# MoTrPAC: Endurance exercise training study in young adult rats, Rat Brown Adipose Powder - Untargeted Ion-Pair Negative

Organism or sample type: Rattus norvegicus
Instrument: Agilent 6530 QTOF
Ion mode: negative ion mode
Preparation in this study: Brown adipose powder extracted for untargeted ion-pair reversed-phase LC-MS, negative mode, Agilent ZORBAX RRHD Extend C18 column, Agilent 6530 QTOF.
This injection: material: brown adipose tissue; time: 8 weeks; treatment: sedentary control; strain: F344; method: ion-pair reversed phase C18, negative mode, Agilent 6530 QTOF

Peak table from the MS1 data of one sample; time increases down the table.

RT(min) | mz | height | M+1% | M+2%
15.18 | 679.247 | 6.1e3 | 23 | -
15.18 | 473.231 | 5.3e3 | - | -
15.18 | 486.876 | 5.0e3 | - | -
15.18 | 656.832 | 4.6e3 | - | -
15.18 | 764.225 | 4.6e3 | - | -
15.18 | 826.787 | 4.0e3 | - | -
15.18 | 594.132 | 3.9e3 | 31 | -
15.18 | 544.290 | 3.9e3 | 50 | -
15.18 | 656.365 | 3.8e3 | 33 | -
15.18 | 741.809 | 3.6e3 | - | -
15.18 | 593.368 | 3.5e3 | 38 | -
15.18 | 679.111 | 3.3e3 | - | -
15.18 | 231.944 | 3.1e3 | - | -
15.18 | 316.922 | 2.9e3 | - | -
15.18 | 849.201 | 2.7e3 | - | -
15.18 | 764.088 | 2.7e3 | - | -
15.20 | 438.269 | 5.5e3 | - | -
15.20 | 297.245 | 4.6e3 | - | -
15.20 | 367.232 | 3.7e3 | - | -
15.20 | 823.512 | 2.7e3 | - | -
15.21 | 570.322 | 5.3e3 | 38 | -
15.21 | 1056.166 | 4.6e3 | - | -
15.21 | 801.529 | 4.3e3 | - | -
15.21 | 502.295 | 4.2e3 | 32 | -
15.23 | 527.337 | 1.3e4 | - | -
15.23 | 543.327 | 1.1e4 | - | -
15.23 | 604.362 | 1.0e4 | 50 | -
15.23 | 886.212 | 1.0e4 | 30 | -
15.23 | 398.328 | 9.1e3 | 32 | -
15.23 | 161.093 | 8.3e3 | - | -
15.23 | 971.189 | 7.6e3 | 36 | -
15.23 | 1030.613 | 7.5e3 | 59 | -
15.23 | 1008.630 | 7.5e3 | 45 | -
15.23 | 425.258 | 7.0e3 | 21 | -
15.23 | 205.083 | 6.8e3 | - | -
15.23 | 540.351 | 6.2e3 | - | -
15.23 | 386.195 | 6.1e3 | - | -
15.23 | 549.320 | 5.3e3 | - | -
15.23 | 1115.590 | 5.0e3 | - | -
15.23 | 414.359 | 3.9e3 | 28 | -
15.23 | 926.671 | 3.6e3 | - | -
15.23 | 383.222 | 3.6e3 | - | -
15.23 | 1141.142 | 3.5e3 | - | -
15.23 | 354.338 | 2.9e3 | - | -
15.23 | 1069.664 | 2.8e3 | - | -
15.23 | 158.119 | 2.7e3 | - | -
15.23 | 692.316 | 2.5e3 | 47 | -
15.23 | 945.634 | 2.5e3 | - | -
15.25 | 668.314 | 1.2e4 | 35 | -
15.25 | 753.292 | 7.7e3 | - | -
15.25 | 460.284 | 7.4e3 | - | -
15.25 | 838.269 | 5.1e3 | - | -
15.25 | 375.251 | 4.8e3 | 29 | -
15.25 | 563.272 | 4.5e3 | - | -
15.25 | 923.245 | 4.3e3 | - | -
15.25 | 687.386 | 3.7e3 | 40 | -
15.25 | 940.624 | 3.3e3 | 60 | -
15.25 | 1152.626 | 3.3e3 | - | -
15.25 | 662.367 | 2.7e3 | - | -
15.25 | 417.334 | 2.6e3 | - | -
15.25 | 337.236 | 2.6e3 | - | -
15.26 | 924.372 | 6.1e3 | 48 | -
15.26 | 1041.634 | 6.0e3 | 57 | -
15.26 | 1126.610 | 4.8e3 | 61 | 28
15.26 | 973.628 | 4.7e3 | - | -
15.26 | 469.285 | 4.6e3 | - | -
15.26 | 914.609 | 4.3e3 | - | -
15.26 | 513.311 | 3.5e3 | - | -
15.26 | 613.287 | 3.5e3 | - | -
15.26 | 372.258 | 3.3e3 | - | -
15.26 | 1163.647 | 3.2e3 | - | -
15.26 | 141.017 | 2.9e3 | - | -
15.26 | 707.210 | 2.7e3 | - | -
15.28 | 537.256 | 1.3e4 | 34 | -
15.28 | 1078.669 | 9.4e3 | 53 | -
15.28 | 359.221 | 9.0e3 | 24 | -
15.28 | 534.282 | 5.1e3 | - | -
15.28 | 622.234 | 4.8e3 | - | -
15.28 | 528.475 | 4.6e3 | 35 | -
15.28 | 644.311 | 4.3e3 | 39 | -
15.28 | 633.354 | 4.2e3 | - | -
15.28 | 956.656 | 3.7e3 | - | -
15.28 | 1023.647 | 3.2e3 | 61 | 45
15.28 | 630.376 | 2.8e3 | - | -
15.28 | 1117.569 | 2.5e3 | - | -
15.30 | 362.195 | 9.7e3 | 24 | -
15.30 | 1032.589 | 7.1e3 | - | -
15.30 | 806.502 | 5.0e3 | - | -
15.30 | 718.353 | 3.8e3 | 33 | -
15.30 | 820.517 | 3.6e3 | 53 | -
15.30 | 515.277 | 2.9e3 | - | -
15.31 | 437.291 | 1.3e4 | 27 | -
15.31 | 540.333 | 8.9e3 | 34 | -
15.31 | 1134.657 | 6.4e3 | 62 | 22
15.31 | 1131.678 | 4.1e3 | 63 | -
15.31 | 721.327 | 3.8e3 | 30 | -
15.31 | 804.537 | 3.5e3 | - | -
15.31 | 605.480 | 3.4e3 | - | -
15.31 | 724.302 | 3.4e3 | 41 | -
15.31 | 527.408 | 2.8e3 | - | -
15.33 | 455.411 | 1.2e4 | 31 | -
15.33 | 143.992 | 5.6e3 | - | -
15.33 | 807.508 | 4.8e3 | - | -
15.33 | 477.393 | 4.6e3 | - | -
15.33 | 652.552 | 4.4e3 | - | -
15.33 | 623.416 | 3.2e3 | - | -
15.33 | 394.182 | 2.8e3 | - | -
15.35 | 1067.649 | 1.0e4 | 69 | -
15.35 | 982.671 | 8.8e3 | 58 | 18
15.35 | 581.478 | 8.7e3 | - | -
15.35 | 424.344 | 7.5e3 | 34 | -
15.35 | 161.093 | 7.1e3 | - | -
15.35 | 950.387 | 6.4e3 | 56 | -
15.35 | 979.698 | 6.1e3 | 43 | 17
15.35 | 472.233 | 5.1e3 | 28 | -
15.35 | 1130.645 | 3.7e3 | - | -
15.35 | 583.257 | 3.7e3 | 36 | -
15.35 | 440.374 | 2.8e3 | - | -
15.35 | 443.349 | 2.5e3 | - | -
15.36 | 487.339 | 1.3e4 | 26 | -
15.36 | 1004.337 | 1.0e4 | 41 | 17
15.36 | 619.318 | 9.8e3 | 40 | -
15.36 | 569.344 | 7.0e3 | 48 | -
15.36 | 1152.626 | 6.9e3 | 60 | 25
15.36 | 351.221 | 5.8e3 | - | -
15.36 | 566.368 | 5.4e3 | - | -
15.36 | 401.266 | 3.6e3 | - | -
15.36 | 381.247 | 3.4e3 | - | -
15.36 | 265.218 | 2.9e3 | - | -
15.36 | 976.685 | 2.8e3 | - | -
15.38 | 897.232 | 9.6e3 | - | -
15.38 | 742.272 | 7.1e3 | 35 | -
15.38 | 982.209 | 6.5e3 | - | -
15.38 | 827.249 | 4.6e3 | - | -
15.38 | 912.228 | 2.5e3 | 54 | -
15.40 | 973.626 | 1.4e4 | 66 | -
15.40 | 648.249 | 1.2e4 | 29 | -
15.40 | 321.210 | 7.2e3 | 24 | -
15.40 | 966.640 | 5.2e3 | 63 | -
15.40 | 1058.604 | 4.9e3 | - | -
15.40 | 601.344 | 4.7e3 | - | -
15.40 | 598.374 | 3.0e3 | - | -
15.40 | 1143.582 | 2.8e3 | - | -
15.40 | 1093.663 | 2.8e3 | - | -
15.40 | 541.293 | 2.7e3 | 55 | -
15.40 | 547.320 | 2.6e3 | 53 | -
15.41 | 437.291 | 1.3e4 | - | -
15.41 | 999.642 | 1.2e4 | 56 | 17
15.41 | 665.340 | 9.9e3 | 31 | 12
15.41 | 733.227 | 7.5e3 | 33 | -
15.41 | 662.366 | 7.4e3 | 34 | 12
15.41 | 1163.645 | 7.2e3 | 68 | 19
15.41 | 389.309 | 7.2e3 | 34 | -
15.41 | 1071.682 | 5.8e3 | 78 | 27
15.41 | 1084.620 | 5.5e3 | 52 | -
15.41 | 957.596 | 4.1e3 | - | -
15.41 | 363.222 | 3.5e3 | - | -
15.41 | 1075.694 | 3.4e3 | 63 | -
15.41 | 1169.597 | 2.6e3 | 65 | -
15.43 | 1104.684 | 1.3e4 | 63 | 22
15.43 | 1189.659 | 5.9e3 | 50 | 26
15.43 | 818.204 | 5.0e3 | 29 | -
15.43 | 613.288 | 4.2e3 | - | -
15.43 | 631.494 | 4.1e3 | - | -
15.43 | 609.355 | 2.9e3 | - | -
15.43 | 903.184 | 2.8e3 | - | -
15.43 | 506.325 | 2.8e3 | - | -
15.43 | 498.249 | 2.7e3 | - | -
15.45 | 923.246 | 1.3e4 | 32 | 10
15.45 | 748.551 | 9.4e3 | 47 | 18
15.45 | 633.352 | 8.4e3 | 38 | -
15.45 | 1093.202 | 5.4e3 | 36 | -
15.45 | 630.377 | 5.1e3 | 35 | -
15.45 | 729.386 | 3.6e3 | 41 | -
15.45 | 1052.334 | 3.4e3 | 64 | 40
15.45 | 435.253 | 3.4e3 | - | -
15.46 | 255.228 | 9.6e3 | - | -
15.46 | 848.580 | 8.8e3 | 49 | -
15.46 | 1008.224 | 7.6e3 | 33 | -
15.46 | 529.426 | 6.8e3 | 36 | -
15.46 | 395.248 | 5.7e3 | 25 | -
15.46 | 417.223 | 5.1e3 | - | -
15.46 | 420.199 | 4.8e3 | 30 | -
15.46 | 821.434 | 3.6e3 | 53 | -
15.46 | 1178.180 | 3.3e3 | 33 | -
15.46 | 315.233 | 3.1e3 | - | -
15.46 | 435.128 | 2.9e3 | - | -
15.48 | 409.236 | 1.3e4 | 30 | -
15.48 | 511.304 | 6.7e3 | 29 | -
15.48 | 822.568 | 6.3e3 | - | -
15.48 | 603.438 | 6.0e3 | 39 | -
15.48 | 677.453 | 4.3e3 | - | -
15.48 | 1067.186 | 3.9e3 | 47 | -
15.48 | 655.473 | 3.6e3 | - | -
15.48 | 1152.163 | 2.7e3 | - | -
15.50 | 607.494 | 4.6e3 | - | -
15.50 | 494.213 | 2.6e3 | - | -
15.51 | 1109.185 | 7.0e3 | 35 | 14
15.51 | 1094.652 | 6.2e3 | 62 | -
15.51 | 1120.667 | 4.1e3 | 55 | -
